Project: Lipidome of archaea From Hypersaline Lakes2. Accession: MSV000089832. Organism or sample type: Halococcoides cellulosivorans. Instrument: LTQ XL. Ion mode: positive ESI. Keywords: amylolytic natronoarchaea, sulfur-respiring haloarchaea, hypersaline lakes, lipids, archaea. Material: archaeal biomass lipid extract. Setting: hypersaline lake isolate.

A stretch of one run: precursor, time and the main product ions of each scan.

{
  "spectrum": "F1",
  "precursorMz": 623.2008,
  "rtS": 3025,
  "peakList": [[177.1630, 1130], [221.2697, 1451], [229.8302, 1863], [251.7638, 1641], [265.2810, 909], [273.7562, 1779], [285.3020, 1663], [295.7029, 1417], [327.7383, 3774], [349.9636, 2277], [371.8029, 1160], [391.2593, 656], [415.6642, 848], [450.0331, 1044], [516.4766, 898], [525.0638, 10000], [525.8721, 1423], [569.9605, 792], [578.8169, 2332], [591.4239, 704], [601.0196, 2598], [612.5790, 1176]]
}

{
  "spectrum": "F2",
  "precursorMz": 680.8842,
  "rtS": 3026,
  "peakList": [[177.1543, 764], [221.1346, 699], [229.7996, 821], [265.1522, 690], [317.7117, 663], [339.4178, 669], [354.7679, 766], [377.1174, 731], [383.4232, 582], [398.9475, 792], [420.9734, 601], [538.3096, 506], [546.8740, 3291], [547.6193, 1953], [627.9533, 519], [628.6868, 773], [649.9858, 797], [662.8899, 515], [663.5234, 1866], [664.4562, 517], [672.1757, 10000], [673.3813, 619]]
}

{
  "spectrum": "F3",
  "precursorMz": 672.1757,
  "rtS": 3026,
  "peakList": [[177.2045, 994], [221.2162, 2595], [229.7994, 2382], [243.7734, 691], [273.8002, 1339], [282.2995, 924], [295.7862, 2191], [309.3209, 1406], [355.1177, 771], [377.0328, 1818], [398.6972, 1161], [427.5231, 1249], [529.5580, 682], [538.6707, 1145], [546.9009, 10000], [547.6454, 3203], [552.9048, 629], [618.8810, 820], [628.0148, 3215], [647.6647, 659], [649.8514, 679], [650.5780, 784]]
}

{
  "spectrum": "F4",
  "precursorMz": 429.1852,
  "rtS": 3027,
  "peakList": [[217.0809, 219], [235.1354, 10000], [236.1711, 293], [269.3040, 489], [287.3556, 292], [366.3205, 425], [367.2360, 229], [382.2642, 1315], [383.3453, 613], [384.2993, 646], [409.2317, 615], [410.2587, 302], [411.3372, 1080], [412.2244, 1338]]
}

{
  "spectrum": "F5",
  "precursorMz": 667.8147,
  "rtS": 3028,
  "peakList": [[177.1994, 908], [251.7482, 1255], [265.2228, 853], [273.8536, 947], [313.3406, 784], [341.7191, 1293], [357.3276, 1650], [363.9579, 1405], [407.9017, 1031], [429.9135, 782], [547.1399, 5615], [548.0157, 762], [606.2957, 875], [614.9153, 1177], [615.7167, 925], [637.2892, 1726], [649.1527, 1385], [650.0562, 1181], [650.6630, 969], [657.7339, 1458], [658.9053, 10000], [659.6533, 5649]]
}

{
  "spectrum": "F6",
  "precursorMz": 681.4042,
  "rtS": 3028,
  "peakList": [[177.1727, 360], [221.1179, 482], [251.7758, 581], [265.2331, 310], [273.8129, 522], [309.2692, 234], [339.3559, 410], [355.0336, 352], [376.6967, 386], [383.3995, 409], [399.0123, 559], [538.2700, 265], [546.8907, 2003], [547.6409, 1476], [628.2215, 625], [629.3891, 224], [650.2379, 609], [663.4330, 1456], [664.3501, 734], [672.2125, 10000], [673.0942, 959], [673.8696, 282]]
}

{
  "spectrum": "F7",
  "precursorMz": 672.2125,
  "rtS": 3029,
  "peakList": [[177.1817, 794], [207.7770, 600], [221.2510, 756], [243.3019, 867], [251.7158, 2355], [265.1082, 1205], [283.0957, 534], [295.6788, 1114], [309.0529, 1123], [332.9147, 706], [354.7352, 1522], [376.9209, 1074], [382.8258, 546], [398.7822, 915], [399.7579, 973], [525.3276, 632], [538.5398, 1810], [540.2418, 471], [547.1135, 10000], [628.0911, 2637], [650.1177, 820], [652.4310, 1017]]
}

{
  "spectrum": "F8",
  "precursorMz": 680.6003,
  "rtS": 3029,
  "peakList": [[177.1795, 803], [251.7332, 1447], [265.2565, 643], [273.8266, 1332], [282.3194, 510], [309.2369, 732], [317.9387, 659], [354.9536, 1018], [376.8011, 913], [383.4246, 1052], [399.0028, 1021], [442.8654, 551], [538.1195, 497], [546.8774, 4236], [547.5842, 3022], [628.2488, 1926], [629.3516, 481], [649.9996, 829], [650.7558, 897], [662.9788, 573], [663.6417, 2732], [672.2722, 10000]]
}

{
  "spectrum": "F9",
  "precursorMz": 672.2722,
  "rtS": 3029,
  "peakList": [[221.1832, 2301], [230.1619, 1237], [251.8376, 1180], [265.1111, 686], [309.2879, 433], [339.1692, 649], [353.0644, 663], [354.9822, 1562], [383.2173, 1126], [427.5161, 504], [443.0121, 715], [493.8825, 403], [524.5933, 515], [538.5411, 1649], [539.3999, 463], [546.9208, 10000], [548.0280, 404], [619.1041, 762], [628.0050, 1527], [628.6940, 1169], [650.1016, 1375], [652.5441, 887]]
}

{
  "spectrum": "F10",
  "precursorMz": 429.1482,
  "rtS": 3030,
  "peakList": [[126.1617, 213], [217.1277, 243], [235.0930, 10000], [236.2270, 208], [269.2015, 376], [366.3753, 535], [382.3346, 1545], [383.2866, 341], [384.2854, 641], [409.3474, 316], [410.3543, 330], [411.2127, 1091], [412.1110, 1327], [413.3159, 227]]
}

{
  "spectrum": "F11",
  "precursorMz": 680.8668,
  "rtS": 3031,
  "peakList": [[177.1522, 767], [221.2148, 592], [229.8861, 700], [265.2621, 621], [273.8404, 1065], [295.7293, 852], [317.7410, 491], [339.3802, 660], [354.8567, 880], [376.8814, 701], [398.7608, 610], [420.6955, 481], [546.8433, 3062], [547.5928, 2595], [618.9832, 441], [628.2005, 1339], [650.2083, 1185], [663.4609, 2976], [664.5339, 564], [671.5463, 551], [672.2045, 10000], [673.0721, 1057]]
}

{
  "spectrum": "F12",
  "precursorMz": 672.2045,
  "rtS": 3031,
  "peakList": [[207.8782, 1383], [229.9205, 1659], [273.8238, 2416], [282.3535, 815], [295.7324, 2131], [344.1831, 588], [354.9879, 1098], [376.7910, 2073], [377.9076, 512], [397.3634, 674], [405.2204, 1808], [503.0117, 771], [525.0896, 1268], [538.3143, 1953], [547.0585, 10000], [559.5659, 511], [594.5399, 698], [603.4979, 667], [608.7021, 575], [628.2000, 1375], [640.7815, 710], [650.2079, 1724]]
}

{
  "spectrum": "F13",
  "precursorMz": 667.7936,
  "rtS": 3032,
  "peakList": [[177.1617, 662], [221.1925, 975], [251.8997, 1055], [265.2168, 606], [273.8025, 912], [313.3369, 624], [319.9590, 528], [342.0166, 1017], [357.2241, 962], [363.9272, 1224], [385.9345, 898], [407.9910, 798], [547.1191, 4702], [548.1021, 588], [606.0282, 578], [615.1944, 1461], [637.1735, 1356], [649.5726, 1274], [650.6286, 918], [657.1379, 640], [659.1878, 10000], [660.2493, 847]]
}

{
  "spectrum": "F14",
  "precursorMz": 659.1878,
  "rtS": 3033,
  "peakList": [[177.0960, 2220], [221.1039, 5308], [229.8130, 4097], [243.2469, 3076], [252.0136, 5327], [273.7094, 3975], [282.2930, 2205], [309.1363, 3691], [319.9265, 2316], [339.9180, 2312], [342.0073, 2925], [363.8924, 3225], [385.8879, 3789], [524.6622, 1350], [538.5081, 1670], [547.0939, 10000], [577.4462, 2542], [612.9606, 1268], [614.9912, 5342], [615.6833, 2451], [636.9893, 6660], [637.6443, 2537]]
}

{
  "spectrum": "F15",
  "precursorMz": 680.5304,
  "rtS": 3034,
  "peakList": [[221.1476, 1403], [265.2193, 1212], [273.6999, 932], [282.3179, 734], [309.1996, 862], [355.0521, 887], [376.9579, 1544], [383.3754, 1351], [398.9961, 2018], [420.7776, 734], [494.0309, 619], [547.0732, 8726], [547.9503, 1521], [619.0475, 665], [628.0048, 1405], [628.6508, 1061], [650.1780, 2039], [651.2371, 670], [662.9060, 621], [663.5671, 3904], [672.0099, 10000], [672.6913, 4858]]
}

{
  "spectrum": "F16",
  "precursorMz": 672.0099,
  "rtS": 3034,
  "peakList": [[177.1654, 666], [221.2103, 1617], [229.8942, 1084], [265.0349, 1250], [273.8223, 2346], [309.3219, 1197], [332.8553, 889], [339.4119, 1272], [354.8752, 1622], [376.7107, 1868], [383.3338, 1830], [427.7237, 598], [480.8187, 728], [516.2813, 696], [546.9517, 10000], [584.3870, 837], [594.7059, 601], [606.0698, 734], [628.1956, 1602], [649.8372, 1263], [650.6232, 1127], [652.5743, 621]]
}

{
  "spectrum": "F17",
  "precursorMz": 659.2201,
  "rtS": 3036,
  "peakList": [[133.1506, 1216], [177.1681, 1597], [221.1268, 3752], [229.7389, 4514], [265.1880, 1613], [309.2951, 1549], [313.3115, 2544], [319.8299, 2468], [341.8620, 5586], [353.2838, 1292], [357.3689, 3323], [363.9334, 4583], [385.8384, 1569], [407.9022, 1447], [429.9425, 1129], [525.0064, 1260], [538.3658, 2493], [546.8860, 10000], [547.5510, 5361], [606.1390, 1317], [615.2627, 3511], [637.0906, 5190]]
}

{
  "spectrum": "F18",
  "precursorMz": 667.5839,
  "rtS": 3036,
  "peakList": [[177.2089, 950], [221.1849, 949], [309.2837, 668], [313.3256, 868], [320.0345, 620], [341.8135, 1000], [357.2513, 754], [363.9244, 1826], [385.9929, 1580], [407.9979, 1022], [429.9148, 575], [547.1149, 4822], [548.0162, 865], [605.9182, 641], [615.3032, 1433], [636.9413, 860], [637.5944, 739], [649.0248, 576], [649.9236, 764], [650.7749, 699], [659.1797, 10000], [660.1580, 681]]
}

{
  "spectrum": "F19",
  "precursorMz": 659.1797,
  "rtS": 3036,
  "peakList": [[229.7564, 1484], [251.8047, 2120], [265.3010, 1060], [273.7216, 1567], [295.7079, 1125], [310.3333, 613], [319.7017, 1036], [341.8680, 1120], [357.4393, 2170], [363.9314, 2072], [407.7002, 1783], [429.7955, 1056], [451.6746, 822], [471.8019, 1028], [481.0929, 895], [514.9523, 589], [525.0372, 942], [533.4910, 762], [547.0597, 10000], [615.0259, 1081], [617.3793, 660], [650.5903, 623]]
}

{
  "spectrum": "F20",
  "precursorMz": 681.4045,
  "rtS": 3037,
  "peakList": [[177.1974, 493], [265.2515, 331], [273.7501, 379], [295.7202, 735], [309.2686, 337], [355.0159, 330], [376.9843, 475], [383.4275, 473], [398.9882, 364], [494.0343, 262], [538.3987, 253], [546.8586, 1851], [547.5891, 1970], [619.1739, 236], [628.0117, 359], [628.7584, 480], [650.1910, 527], [662.8512, 366], [663.5682, 1499], [664.5056, 477], [672.2348, 10000], [673.2286, 1180]]
}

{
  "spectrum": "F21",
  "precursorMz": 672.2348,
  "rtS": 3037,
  "peakList": [[177.1361, 762], [207.7592, 890], [221.2760, 1804], [243.2395, 971], [265.2145, 601], [295.8016, 1066], [309.3614, 1072], [317.6974, 582], [354.8631, 1310], [376.7965, 1499], [383.1486, 659], [398.6716, 1111], [441.7282, 574], [516.2610, 732], [538.4116, 894], [547.0362, 10000], [550.8201, 531], [603.2459, 680], [618.8671, 580], [628.3127, 1655], [650.3229, 1853], [652.5827, 866]]
}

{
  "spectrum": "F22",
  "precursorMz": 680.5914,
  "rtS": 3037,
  "peakList": [[177.1458, 1156], [221.1752, 1646], [251.8234, 1558], [265.2427, 918], [282.3308, 728], [295.7558, 1753], [317.7574, 1375], [354.8673, 1030], [376.9048, 1786], [398.6951, 1135], [399.4531, 810], [442.7271, 739], [538.4493, 1367], [547.1254, 9868], [548.0823, 784], [606.2090, 879], [619.0900, 1016], [628.2040, 2103], [650.2119, 2162], [663.4868, 5215], [671.9461, 10000], [672.7316, 5059]]
}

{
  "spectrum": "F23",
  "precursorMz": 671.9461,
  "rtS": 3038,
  "peakList": [[207.7553, 770], [221.1499, 2479], [229.7732, 3884], [239.1793, 732], [273.8737, 1626], [295.7413, 2083], [353.2634, 1091], [354.8402, 1611], [368.2219, 590], [376.8460, 916], [398.9573, 854], [421.1404, 1046], [449.8553, 850], [476.5440, 597], [538.3626, 2529], [546.9565, 10000], [548.0866, 600], [552.7230, 865], [628.0056, 2842], [647.3005, 798], [650.2978, 1427], [653.6407, 645]]
}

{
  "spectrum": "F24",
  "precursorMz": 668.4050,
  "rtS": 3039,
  "peakList": [[177.2252, 400], [221.2073, 476], [229.7930, 426], [251.8287, 499], [265.1998, 324], [273.8493, 584], [295.7065, 394], [309.2272, 369], [313.3225, 432], [320.0781, 319], [342.0040, 667], [357.2960, 561], [363.9632, 667], [385.8947, 487], [546.9140, 1571], [547.6403, 1343], [615.2372, 698], [636.9100, 311], [637.7978, 425], [650.5179, 311], [659.2200, 10000], [660.1370, 1032]]
}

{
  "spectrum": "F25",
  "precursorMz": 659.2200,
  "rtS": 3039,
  "peakList": [[177.2310, 1104], [221.1747, 2410], [229.7857, 1465], [251.8274, 4355], [265.2325, 1698], [309.1886, 1427], [313.1491, 1605], [319.6678, 1274], [326.3018, 1057], [341.8735, 3091], [353.2055, 1266], [357.3055, 1433], [363.8333, 3018], [385.7908, 1134], [386.4083, 1097], [407.6701, 1272], [503.1381, 1205], [524.7444, 1147], [538.5502, 1155], [547.0601, 10000], [615.1458, 3308], [637.1105, 3271]]
}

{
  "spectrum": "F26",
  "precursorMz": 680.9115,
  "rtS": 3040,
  "peakList": [[221.1486, 589], [251.8843, 680], [265.3153, 459], [273.7737, 1151], [309.2542, 534], [339.3678, 753], [340.3621, 462], [355.0054, 669], [376.7436, 586], [377.4375, 432], [383.3749, 559], [398.8701, 641], [538.3179, 512], [546.9220, 3323], [547.6445, 2024], [627.9729, 439], [628.7147, 778], [649.9739, 693], [650.6258, 741], [663.5234, 2167], [672.1779, 10000], [673.1650, 600]]
}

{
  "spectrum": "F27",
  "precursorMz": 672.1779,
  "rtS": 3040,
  "peakList": [[221.0632, 1846], [229.7845, 2129], [251.7787, 1256], [282.3270, 737], [295.7334, 1718], [339.3939, 680], [353.4192, 1003], [354.9165, 1260], [376.8651, 2363], [383.3978, 1224], [398.7839, 1185], [420.6840, 1091], [524.9109, 646], [538.5338, 1115], [546.8527, 10000], [547.5502, 2659], [603.4146, 1011], [604.5245, 587], [628.2807, 2253], [647.0255, 1058], [650.1689, 1582], [652.5392, 573]]
}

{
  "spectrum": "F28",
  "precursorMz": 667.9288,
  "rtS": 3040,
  "peakList": [[177.1377, 638], [221.1882, 825], [265.2852, 414], [273.8185, 1030], [309.1661, 323], [317.8158, 384], [319.6777, 407], [341.9751, 898], [357.2683, 648], [363.7343, 735], [385.9655, 897], [429.9186, 321], [524.7573, 397], [546.8522, 2273], [547.6428, 2186], [615.2399, 1083], [636.9091, 751], [637.7360, 612], [649.7506, 434], [650.7454, 651], [659.1946, 10000], [660.1900, 611]]
}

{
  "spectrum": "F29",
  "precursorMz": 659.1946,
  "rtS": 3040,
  "peakList": [[177.1700, 1490], [220.9881, 1399], [229.7935, 1552], [243.2724, 936], [251.8109, 2791], [265.2660, 1230], [295.7510, 983], [317.6694, 792], [319.6633, 1434], [341.9246, 3223], [357.3622, 1467], [363.7971, 3850], [385.9646, 2737], [408.0055, 1081], [419.4722, 1055], [451.9936, 901], [538.5632, 2144], [546.9828, 10000], [547.9396, 901], [615.2424, 3843], [616.0958, 817], [637.1291, 1299]]
}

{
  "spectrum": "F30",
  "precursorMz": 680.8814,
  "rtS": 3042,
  "peakList": [[177.1744, 726], [221.2208, 979], [229.7942, 792], [251.7468, 1024], [265.1560, 767], [309.2687, 637], [317.9603, 704], [339.3588, 1114], [354.9792, 1263], [376.9899, 1038], [383.3915, 537], [398.9742, 1042], [442.8435, 640], [547.1007, 6172], [547.9136, 491], [628.5735, 1790], [650.1207, 1327], [662.8176, 606], [663.5343, 3191], [664.3848, 770], [671.9742, 10000], [672.6439, 4128]]
}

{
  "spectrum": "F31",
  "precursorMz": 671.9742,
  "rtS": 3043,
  "peakList": [[177.2202, 1443], [221.0834, 1442], [243.1302, 786], [265.3153, 628], [273.9463, 898], [309.1983, 1121], [317.9252, 686], [339.3487, 906], [353.1665, 732], [354.7300, 905], [376.8358, 900], [383.4599, 764], [398.6779, 958], [442.9450, 957], [506.5043, 741], [538.2520, 1285], [546.8312, 10000], [547.4926, 3293], [550.5451, 627], [628.3152, 1626], [647.5199, 996], [650.0964, 2603]]
}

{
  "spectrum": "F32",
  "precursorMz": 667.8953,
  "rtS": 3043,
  "peakList": [[221.2113, 1259], [251.8551, 1249], [265.1854, 889], [295.8022, 887], [309.1841, 717], [313.2628, 723], [317.9787, 624], [319.9797, 656], [341.7287, 1033], [357.2727, 1029], [363.9150, 1743], [385.7811, 875], [408.1035, 717], [547.1204, 5815], [548.0823, 778], [605.8365, 523], [615.2585, 1655], [637.2947, 1732], [649.7726, 757], [650.7087, 973], [659.0074, 10000], [659.6901, 3740]]
}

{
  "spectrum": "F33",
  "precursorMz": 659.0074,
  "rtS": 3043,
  "peakList": [[221.2475, 1884], [229.7852, 2197], [243.1650, 676], [265.3201, 1885], [272.7787, 1047], [273.9875, 843], [282.3171, 659], [309.3217, 668], [313.2724, 1211], [319.8705, 1835], [341.8072, 2610], [357.2286, 1698], [364.0388, 2485], [385.8861, 3232], [407.8834, 928], [429.7035, 1847], [538.5391, 1284], [547.0485, 10000], [615.2356, 1780], [636.8755, 2146], [637.7035, 1071], [639.6923, 768]]
}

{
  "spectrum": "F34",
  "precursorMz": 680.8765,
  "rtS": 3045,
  "peakList": [[221.2434, 831], [251.8253, 958], [265.2983, 732], [273.8000, 811], [309.2799, 416], [339.3089, 578], [354.7125, 574], [376.9257, 999], [383.3705, 483], [398.8754, 1086], [421.0469, 604], [547.1552, 5200], [548.1588, 715], [619.0289, 400], [628.2545, 1032], [649.9671, 388], [650.7734, 415], [663.4909, 3076], [664.4822, 573], [671.1346, 757], [672.1933, 10000], [673.1333, 688]]
}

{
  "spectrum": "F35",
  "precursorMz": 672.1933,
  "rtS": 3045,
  "peakList": [[207.8185, 1873], [221.1798, 3606], [229.0216, 1757], [229.8358, 2549], [243.2773, 2006], [265.0567, 1432], [273.7173, 3481], [295.6815, 3765], [339.3679, 1720], [353.1917, 1189], [354.9727, 1841], [376.7005, 2096], [383.3056, 1277], [397.4154, 1370], [398.9084, 2700], [442.7824, 1268], [538.4966, 1488], [546.8091, 10000], [547.6617, 3381], [606.1526, 3062], [628.3675, 2976], [650.3145, 2810]]
}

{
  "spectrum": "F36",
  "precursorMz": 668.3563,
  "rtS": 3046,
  "peakList": [[221.2490, 908], [251.8084, 911], [265.1800, 544], [273.7000, 684], [295.8896, 639], [313.2943, 510], [319.9123, 446], [341.8340, 614], [357.3360, 815], [363.9490, 933], [385.6907, 664], [386.4396, 517], [408.0381, 732], [547.0922, 3730], [548.1449, 711], [614.9996, 598], [615.7126, 800], [637.2409, 924], [649.7934, 457], [650.5186, 533], [658.9988, 10000], [659.6599, 5898]]
}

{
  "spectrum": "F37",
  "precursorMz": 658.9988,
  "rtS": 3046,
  "peakList": [[221.2028, 2389], [229.7443, 1870], [251.7683, 2202], [265.2782, 1368], [282.2034, 891], [295.7355, 1919], [309.2350, 734], [313.3353, 1042], [319.7296, 795], [339.8050, 786], [341.7571, 3411], [353.2360, 681], [357.1799, 1390], [363.8957, 2959], [385.8728, 1926], [407.7602, 778], [480.5116, 773], [538.6389, 861], [547.0625, 10000], [615.0045, 1688], [636.9577, 2012], [637.6363, 1257]]
}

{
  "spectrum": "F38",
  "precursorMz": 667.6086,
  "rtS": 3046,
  "peakList": [[177.1623, 1223], [221.2328, 1384], [229.7799, 1138], [265.2458, 992], [273.8007, 1477], [295.8313, 1503], [309.3086, 759], [313.3500, 1137], [319.9359, 1025], [341.7704, 1687], [357.2994, 1190], [363.9468, 2419], [385.8718, 1511], [407.7511, 1272], [547.1359, 8530], [548.0722, 1163], [615.0514, 1774], [637.2649, 1959], [650.2734, 1183], [651.2285, 742], [658.9973, 10000], [659.6926, 3816]]
}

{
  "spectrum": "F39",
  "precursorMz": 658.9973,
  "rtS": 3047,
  "peakList": [[161.1511, 868], [177.1328, 1187], [221.1389, 1729], [251.8515, 1936], [273.8026, 2112], [295.7433, 1055], [309.2517, 1249], [313.3195, 1521], [319.7071, 2898], [341.8627, 2213], [353.0822, 733], [357.2330, 2322], [363.7422, 3115], [385.8165, 2091], [407.6764, 1203], [481.0352, 1025], [524.7984, 1401], [538.6585, 950], [547.0120, 10000], [614.9127, 2012], [636.9768, 2146], [639.4187, 728]]
}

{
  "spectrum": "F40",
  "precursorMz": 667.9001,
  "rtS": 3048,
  "peakList": [[177.2052, 1024], [221.2684, 1335], [229.7934, 779], [251.8321, 1488], [273.8100, 1052], [295.7431, 1167], [313.3911, 971], [319.8719, 769], [341.9709, 1537], [357.3163, 1002], [363.7342, 1144], [386.0299, 1427], [407.7319, 1022], [547.1160, 6440], [548.0508, 807], [614.9868, 942], [615.7261, 1020], [637.2469, 1637], [650.2462, 724], [651.2247, 720], [658.9910, 10000], [659.6849, 5298]]
}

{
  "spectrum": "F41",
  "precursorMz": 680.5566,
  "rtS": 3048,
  "peakList": [[177.1970, 1063], [221.2298, 1118], [229.8591, 1018], [265.2227, 602], [273.8415, 1387], [309.2566, 556], [339.3775, 1100], [353.2609, 548], [354.9932, 763], [383.3562, 944], [398.9610, 1223], [443.0467, 779], [538.1176, 1076], [546.9362, 4846], [547.5881, 3359], [618.8534, 705], [628.3207, 1760], [650.1695, 1425], [662.9803, 797], [663.6325, 4082], [671.2349, 1471], [672.2980, 10000]]
}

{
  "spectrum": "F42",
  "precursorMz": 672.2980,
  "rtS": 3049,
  "peakList": [[177.1887, 953], [221.2154, 2000], [252.0293, 1758], [265.2745, 1365], [273.8471, 1353], [309.1839, 910], [326.1627, 1212], [339.7502, 1060], [377.0179, 679], [383.1581, 1028], [427.4283, 1149], [441.2266, 681], [449.8977, 1153], [524.9769, 742], [538.3891, 1587], [547.0217, 10000], [574.3732, 1349], [576.1269, 777], [628.2475, 2798], [650.0290, 873], [650.6692, 927], [652.3131, 720]]
}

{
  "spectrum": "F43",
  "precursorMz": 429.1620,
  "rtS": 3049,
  "peakList": [[217.1798, 218], [235.1136, 10000], [269.2316, 814], [287.1496, 411], [363.0655, 225], [366.3206, 616], [367.2426, 386], [368.4097, 246], [381.4504, 414], [382.3730, 2163], [383.4623, 886], [384.2883, 847], [393.2469, 234], [409.2135, 852], [411.3919, 2003], [412.2095, 1796], [413.3130, 415]]
}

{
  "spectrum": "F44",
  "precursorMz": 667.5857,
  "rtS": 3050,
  "peakList": [[177.0775, 837], [221.2295, 911], [251.7786, 1372], [265.1869, 629], [273.8366, 1176], [295.6942, 752], [313.3401, 809], [317.8372, 677], [319.9102, 822], [341.9805, 1532], [357.2992, 1149], [363.7499, 867], [386.0407, 1281], [407.7097, 684], [429.9784, 563], [546.9161, 3535], [547.6517, 2839], [614.9771, 1019], [615.6871, 1069], [637.2261, 1471], [650.3239, 975], [659.1813, 10000]]
}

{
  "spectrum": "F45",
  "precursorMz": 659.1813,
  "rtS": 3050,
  "peakList": [[177.1772, 1714], [207.7760, 1372], [221.1425, 3909], [243.2353, 1967], [251.9199, 1860], [265.0963, 1370], [273.7137, 2140], [309.1649, 1409], [313.2885, 1748], [319.7340, 2910], [339.7451, 1343], [341.7708, 4124], [357.2513, 1768], [363.7604, 3757], [407.8709, 1570], [480.5310, 1509], [538.6257, 3662], [546.8905, 10000], [547.8246, 3630], [593.1983, 3379], [615.0803, 3389], [637.3115, 1775]]
}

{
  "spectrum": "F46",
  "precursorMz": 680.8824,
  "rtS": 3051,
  "peakList": [[177.1616, 848], [207.8026, 574], [221.2594, 1256], [251.8192, 1489], [265.0667, 635], [273.8472, 1176], [309.2852, 538], [354.8295, 851], [376.8995, 1340], [383.3174, 1066], [420.8344, 737], [538.3296, 600], [546.8857, 4104], [547.5740, 3657], [619.0042, 625], [628.2128, 1316], [629.1191, 503], [650.2411, 1383], [663.4404, 4890], [664.3856, 1045], [671.9096, 10000], [672.6847, 4456]]
}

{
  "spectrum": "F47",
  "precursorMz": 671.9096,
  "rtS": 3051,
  "peakList": [[221.2527, 1611], [229.7837, 1504], [265.1511, 656], [273.8745, 902], [295.7058, 2469], [339.2213, 1384], [353.3806, 862], [354.8616, 1063], [376.8575, 1089], [383.3266, 742], [399.2843, 636], [428.3795, 746], [441.6649, 837], [443.1160, 659], [471.2630, 901], [525.3601, 710], [538.2139, 1492], [547.1215, 10000], [626.9930, 629], [628.0248, 1176], [650.3558, 2323], [652.4988, 673]]
}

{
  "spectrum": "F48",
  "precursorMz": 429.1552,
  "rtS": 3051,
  "peakList": [[217.1594, 355], [235.1197, 10000], [236.1252, 291], [247.2185, 215], [269.2345, 559], [287.0351, 240], [336.3761, 1201], [363.0126, 499], [366.3206, 854], [368.4550, 279], [382.1520, 2776], [383.1930, 881], [384.2456, 1851], [385.3824, 210], [409.2150, 576], [410.2720, 498], [411.2788, 1844], [412.2456, 2244], [413.3303, 349], [427.2681, 324]]
}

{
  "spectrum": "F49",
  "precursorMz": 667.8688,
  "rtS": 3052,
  "peakList": [[177.0930, 916], [221.0807, 1058], [251.8073, 1362], [265.1234, 648], [273.7981, 1127], [309.2930, 735], [313.3667, 886], [341.8981, 1995], [357.2997, 1365], [363.9441, 1945], [385.8025, 1138], [386.4071, 688], [407.8852, 1023], [472.0761, 562], [538.5899, 544], [547.1156, 6196], [547.9689, 913], [615.1201, 1462], [637.3123, 1682], [650.3756, 1077], [658.9733, 10000], [659.6874, 4556]]
}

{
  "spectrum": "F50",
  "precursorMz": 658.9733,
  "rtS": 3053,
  "peakList": [[221.1906, 2150], [243.1668, 1769], [265.2776, 2844], [273.7864, 2228], [282.2437, 840], [295.6885, 1282], [313.3087, 2134], [319.7548, 2249], [341.7473, 2686], [357.2744, 1512], [363.8232, 2500], [385.8390, 1841], [397.2852, 911], [463.3398, 815], [472.0977, 934], [494.3214, 1121], [495.8279, 1445], [538.4720, 1603], [547.1110, 10000], [605.9646, 1025], [615.1776, 3115], [636.9334, 2576]]
}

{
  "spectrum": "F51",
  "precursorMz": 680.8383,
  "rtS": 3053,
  "peakList": [[177.2211, 599], [221.1412, 1159], [251.8883, 1025], [265.1969, 879], [273.7373, 1353], [295.7588, 1224], [309.1402, 735], [318.0138, 565], [354.9635, 1029], [376.9939, 1077], [383.4161, 754], [420.9337, 676], [442.7242, 573], [538.5202, 579], [547.1451, 6406], [548.2164, 921], [627.9516, 586], [628.6877, 535], [650.2749, 1376], [663.5283, 5127], [671.8044, 10000], [672.7337, 4097]]
}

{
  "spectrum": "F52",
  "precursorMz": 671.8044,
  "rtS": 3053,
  "peakList": [[177.2269, 1034], [199.2479, 657], [229.7562, 1941], [251.7952, 2479], [265.3152, 931], [273.8496, 579], [354.9922, 763], [376.9096, 600], [383.3979, 952], [398.7099, 887], [489.3474, 654], [503.2038, 810], [524.9697, 976], [538.4223, 1788], [547.1622, 10000], [608.4572, 732], [628.2808, 1970], [629.1693, 945], [647.7631, 643], [649.4323, 879], [650.1210, 1699], [652.5718, 917]]
}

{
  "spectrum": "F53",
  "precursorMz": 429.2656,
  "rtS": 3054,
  "peakList": [[235.1479, 10000], [236.1770, 254], [269.2385, 600], [287.3108, 307], [324.3671, 342], [356.3179, 206], [362.9662, 335], [366.3772, 842], [368.3752, 226], [382.2835, 1801], [383.2527, 861], [384.2630, 1501], [385.3396, 475], [392.1485, 202], [393.1482, 281], [409.1993, 361], [410.2395, 415], [411.4270, 1764], [412.2231, 1654], [413.2933, 355]]
}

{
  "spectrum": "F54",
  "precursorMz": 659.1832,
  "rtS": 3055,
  "peakList": [[133.1652, 1227], [199.2093, 1342], [221.1775, 3081], [229.7947, 2083], [251.7733, 2751], [265.2945, 1010], [295.8510, 1331], [309.2803, 2708], [313.2945, 1132], [317.8013, 1259], [319.8290, 1969], [341.8406, 2878], [357.3434, 1241], [363.8818, 5044], [385.7767, 2234], [502.8519, 1117], [538.3655, 1484], [539.0457, 1159], [547.0308, 10000], [614.9255, 2078], [615.6532, 1700], [637.2540, 3262]]
}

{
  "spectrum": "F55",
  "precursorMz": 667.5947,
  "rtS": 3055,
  "peakList": [[177.0948, 1405], [221.1284, 1483], [229.8776, 1344], [251.8248, 1624], [265.1622, 1023], [273.7908, 1395], [295.8093, 1422], [309.2966, 911], [313.3695, 1310], [341.9736, 2069], [357.3190, 1230], [363.7788, 1969], [386.0455, 2255], [407.6803, 1313], [429.9655, 997], [546.8555, 5918], [547.5934, 3999], [615.2133, 2825], [637.2396, 2344], [650.1216, 959], [659.0185, 10000], [659.6650, 4495]]
}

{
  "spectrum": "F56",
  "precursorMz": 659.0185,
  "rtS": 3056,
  "peakList": [[199.2482, 1057], [229.9392, 1904], [273.8328, 2522], [313.3123, 1036], [339.7462, 873], [341.9116, 2844], [353.1371, 1284], [362.0183, 984], [383.6672, 1080], [385.9549, 1862], [406.0310, 875], [407.7819, 1218], [480.8979, 1030], [515.8026, 797], [533.4935, 872], [538.3841, 2432], [539.3619, 1241], [547.0058, 10000], [571.0274, 839], [615.0248, 4480], [636.9998, 1020], [637.6621, 1562]]
}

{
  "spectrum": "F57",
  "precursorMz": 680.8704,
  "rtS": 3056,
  "peakList": [[177.1707, 1364], [221.1672, 1833], [229.7946, 1627], [251.8520, 1532], [265.2640, 1124], [273.8413, 2048], [376.7967, 1713], [383.4033, 1198], [421.0054, 1102], [538.7440, 898], [547.1277, 9146], [548.1203, 1687], [619.2062, 849], [627.9899, 1552], [628.7761, 1288], [650.2598, 2375], [662.8909, 1146], [663.5513, 9077], [664.4709, 1409], [671.3665, 4741], [672.0221, 10000], [672.6746, 6953]]
}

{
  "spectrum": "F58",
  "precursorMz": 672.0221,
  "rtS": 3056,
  "peakList": [[177.2010, 1217], [207.8029, 2177], [221.1474, 2559], [251.9954, 2686], [273.1020, 777], [282.2793, 698], [309.2543, 930], [354.8273, 738], [383.3643, 856], [397.1793, 1042], [399.0074, 776], [405.9431, 946], [420.7187, 1268], [442.5240, 1167], [472.2088, 773], [538.3472, 3328], [547.0557, 10000], [548.2566, 1015], [594.8387, 721], [618.2394, 954], [628.0189, 1555], [650.2455, 2881]]
}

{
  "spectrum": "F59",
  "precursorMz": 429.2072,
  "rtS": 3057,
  "peakList": [[129.1587, 309], [235.1482, 10000], [247.2401, 236], [269.1915, 621], [287.2104, 317], [362.9556, 382], [366.3354, 837], [367.3026, 296], [368.4300, 351], [369.2506, 247], [381.3529, 349], [382.3463, 2729], [384.3020, 2228], [385.2613, 606], [391.1634, 243], [393.3126, 236], [409.1865, 853], [410.2736, 520], [411.2542, 1395], [412.1801, 2856], [413.3682, 419], [422.0199, 231]]
}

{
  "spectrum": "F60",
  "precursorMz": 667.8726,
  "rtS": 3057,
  "peakList": [[177.1300, 660], [221.1365, 876], [229.7960, 682], [251.7534, 1097], [265.1568, 756], [309.2783, 638], [313.3314, 685], [317.7632, 625], [341.9698, 1081], [357.3391, 850], [363.8477, 1294], [385.9666, 1238], [407.7619, 727], [546.8506, 2961], [547.6142, 2703], [614.9578, 797], [615.8381, 923], [637.1841, 1045], [650.1706, 774], [651.1850, 482], [659.0023, 10000], [659.6294, 3926]]
}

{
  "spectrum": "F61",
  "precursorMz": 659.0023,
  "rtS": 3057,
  "peakList": [[177.1255, 2502], [199.2447, 1655], [221.1778, 3010], [229.8150, 2162], [265.1466, 1227], [295.7206, 1261], [317.6566, 1243], [319.8062, 2385], [320.8485, 1344], [341.8712, 3835], [353.0215, 1321], [357.3837, 2422], [363.7712, 2542], [419.3610, 866], [538.4500, 3203], [546.8820, 10000], [547.5902, 2681], [568.5131, 1091], [606.4611, 1047], [615.3438, 1732], [621.1696, 1051], [637.1313, 2983]]
}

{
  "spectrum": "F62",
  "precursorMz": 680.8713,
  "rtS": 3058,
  "peakList": [[177.1206, 596], [221.0551, 787], [229.8570, 827], [251.7971, 1120], [265.0754, 514], [295.8541, 660], [353.1715, 403], [354.8455, 569], [376.9381, 801], [398.8024, 521], [538.6646, 552], [546.8351, 2991], [547.4718, 1765], [548.0727, 765], [627.9208, 616], [628.7819, 646], [650.1929, 809], [663.4754, 5703], [664.5293, 637], [670.1639, 398], [671.1608, 1248], [672.2624, 10000]]
}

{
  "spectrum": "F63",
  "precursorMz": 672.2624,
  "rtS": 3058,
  "peakList": [[207.9264, 957], [221.2259, 1154], [251.7487, 822], [265.2944, 1182], [273.7034, 1814], [309.2642, 685], [326.3916, 797], [354.2787, 551], [354.8843, 847], [376.8842, 1505], [397.2148, 576], [463.5534, 724], [472.5407, 630], [503.1841, 793], [547.0528, 10000], [550.5925, 576], [618.6714, 1078], [619.4453, 557], [627.3116, 657], [628.1332, 1394], [647.2776, 898], [650.1499, 1674]]
}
